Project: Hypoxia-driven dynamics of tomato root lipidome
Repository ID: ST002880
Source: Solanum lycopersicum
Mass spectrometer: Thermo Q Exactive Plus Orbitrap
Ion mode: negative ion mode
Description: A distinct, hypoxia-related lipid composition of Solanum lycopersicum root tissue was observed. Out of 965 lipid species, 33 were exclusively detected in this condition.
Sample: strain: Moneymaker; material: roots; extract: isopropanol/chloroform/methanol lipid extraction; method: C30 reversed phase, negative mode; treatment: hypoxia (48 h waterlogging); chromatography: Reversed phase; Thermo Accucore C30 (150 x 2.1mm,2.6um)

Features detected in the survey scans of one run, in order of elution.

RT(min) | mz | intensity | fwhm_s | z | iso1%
17.69 | 112.9802 | 1.8e5 | 12 | - | -
17.69 | 112.9462 | 1.4e5 | 5 | - | -
17.70 | 113.9248 | 2.8e5 | 6 | - | -
17.70 | 782.5708 | 2.1e5 | 12 | - | -
17.72 | 158.9898 | 9.6e4 | 7 | - | -
17.73 | 258.9008 | 4.3e5 | 24 | - | -
17.73 | 113.0231 | 1.9e5 | 12 | - | -
17.73 | 200.8582 | 1.5e5 | 28 | - | -
17.73 | 259.9006 | 1.0e5 | 25 | - | -
17.75 | 649.5205 | 2.0e5 | 8 | 1 | 48
17.75 | 783.5742 | 1.1e5 | 9 | 1 | 28
17.76 | 113.9249 | 2.5e5 | 4 | - | -
17.77 | 136.8904 | 1.7e5 | 16 | - | -
17.77 | 135.8935 | 6.8e4 | 10 | - | -
17.77 | 294.9503 | 6.2e4 | 40 | - | -
17.77 | 261.9142 | 8.4e4 | 52 | - | -
17.80 | 135.8936 | 6.0e4 | 6 | - | -
17.80 | 100.9245 | 1.6e5 | 4 | - | -
17.81 | 947.6942 | 9.7e4 | 11 | 1 | 34
17.83 | 946.6910 | 1.7e5 | 11 | - | -
17.85 | 117.9352 | 3.9e5 | 4 | - | -
17.85 | 113.9248 | 2.6e5 | 6 | - | -
17.85 | 113.0229 | 2.0e5 | 3 | - | -
17.85 | 112.9802 | 1.9e5 | 11 | - | -
17.86 | 529.4626 | 3.4e5 | 11 | 1 | 41
17.89 | 112.9455 | 1.6e5 | 4 | - | -
17.89 | 849.5889 | 7.8e4 | 9 | 1 | 51
17.89 | 796.5868 | 5.4e4 | 9 | - | -
17.91 | 842.6364 | 4.1e5 | 11 | 1 | 52
17.91 | 910.6238 | 6.3e4 | 10 | 1 | 76
17.92 | 956.6135 | 6.6e4 | 11 | 1 | 72
17.93 | 113.0228 | 2.1e5 | 4 | - | -
17.94 | 160.8915 | 5.5e4 | 3 | - | -
17.95 | 113.0238 | 1.5e5 | 3 | - | -
17.97 | 112.9456 | 1.6e5 | 4 | - | -
17.97 | 113.0224 | 1.8e5 | 2 | - | -
17.99 | 113.9249 | 2.7e5 | 10 | - | -
17.99 | 112.9458 | 1.7e5 | 4 | - | -
18.01 | 112.9802 | 2.0e5 | 26 | - | -
18.03 | 112.9452 | 1.8e5 | 5 | - | -
18.04 | 145.0495 | 2.1e5 | 124 | - | -
18.04 | 782.5612 | 7.9e4 | 9 | - | -
18.05 | 668.5841 | 9.0e4 | 10 | 1 | 57
18.07 | 736.5714 | 1.1e5 | 10 | 1 | 50
18.08 | 117.9350 | 4.8e5 | 5 | - | -
18.08 | 100.9245 | 1.7e5 | 8 | - | -
18.08 | 160.8916 | 7.6e4 | 13 | - | -
18.12 | 113.9249 | 3.2e5 | 4 | - | -
18.13 | 118.9228 | 3.4e5 | 5 | - | -
18.15 | 113.0229 | 2.0e5 | 13 | - | -
18.16 | 113.9876 | 4.8e5 | 3 | - | -
18.16 | 134.8934 | 2.9e5 | 28 | - | -
18.16 | 101.9323 | 2.0e5 | 125 | 1 | 9
18.16 | 146.9206 | 1.5e5 | 40 | - | -
18.16 | 221.8783 | 1.4e5 | 172 | - | -
18.16 | 119.9230 | 6.1e4 | 20 | - | -
18.17 | 210.9159 | 8.2e4 | 75 | - | -
18.18 | 118.9228 | 3.5e5 | 2 | - | -
18.18 | 113.9249 | 3.3e5 | 3 | - | -
18.18 | 133.9223 | 2.9e5 | 60 | - | -
18.18 | 213.9101 | 1.5e5 | 150 | - | -
18.18 | 146.9265 | 8.8e4 | 44 | - | -
18.18 | 134.9205 | 7.9e4 | 11 | - | -
18.18 | 118.9229 | 3.8e5 | 6 | - | -
18.18 | 114.9327 | 2.1e5 | 133 | - | -
18.18 | 131.9144 | 1.7e5 | 61 | - | -
18.18 | 160.8916 | 8.8e4 | 20 | - | -
18.19 | 188.8871 | 8.1e4 | 27 | - | -
18.19 | 160.9344 | 6.2e4 | 20 | - | -
18.20 | 134.8938 | 2.2e5 | 4 | - | -
18.21 | 113.9249 | 3.7e5 | 11 | - | -
18.21 | 142.9278 | 3.4e5 | 48 | - | -
18.21 | 220.8770 | 2.4e5 | 203 | - | -
18.21 | 216.8791 | 2.2e5 | 173 | - | -
18.21 | 112.9459 | 1.6e5 | 6 | - | -
18.21 | 130.9277 | 1.4e5 | 135 | - | -
18.21 | 547.3618 | 1.3e5 | 25 | - | -
18.24 | 100.9245 | 2.1e5 | 25 | - | -
18.25 | 854.5917 | 2.9e5 | 12 | 1 | 65
18.25 | 117.9177 | 2.2e5 | 36 | - | -
18.25 | 874.6632 | 1.8e5 | 15 | 1 | 60
18.25 | 184.8890 | 7.2e4 | 136 | - | -
18.26 | 156.8938 | 7.6e4 | 144 | - | -
18.26 | 872.6381 | 5.7e4 | 11 | - | -
18.29 | 112.9805 | 2.0e5 | 15 | - | -
18.30 | 767.5850 | 3.7e5 | 12 | - | -
18.30 | 113.0231 | 2.4e5 | 5 | - | -
18.30 | 117.9177 | 1.9e5 | 20 | - | -
18.30 | 158.9897 | 1.1e5 | 8 | - | -
18.30 | 145.9256 | 8.4e4 | 129 | - | -
18.30 | 101.9400 | 7.2e4 | 96 | - | -
18.30 | 856.5985 | 5.7e4 | 14 | 1 | 23
18.31 | 147.9200 | 8.2e4 | 270 | - | -
18.32 | 884.6389 | 2.6e5 | 11 | 1 | 60
18.32 | 121.0281 | 1.4e5 | 194 | - | -
18.33 | 112.9451 | 1.9e5 | 4 | - | -
18.33 | 117.9237 | 7.4e4 | 72 | - | -
18.33 | 812.5717 | 3.5e5 | 13 | - | -
18.33 | 529.4626 | 2.7e5 | 15 | 1 | 42
18.33 | 112.9808 | 1.6e5 | 7 | - | -
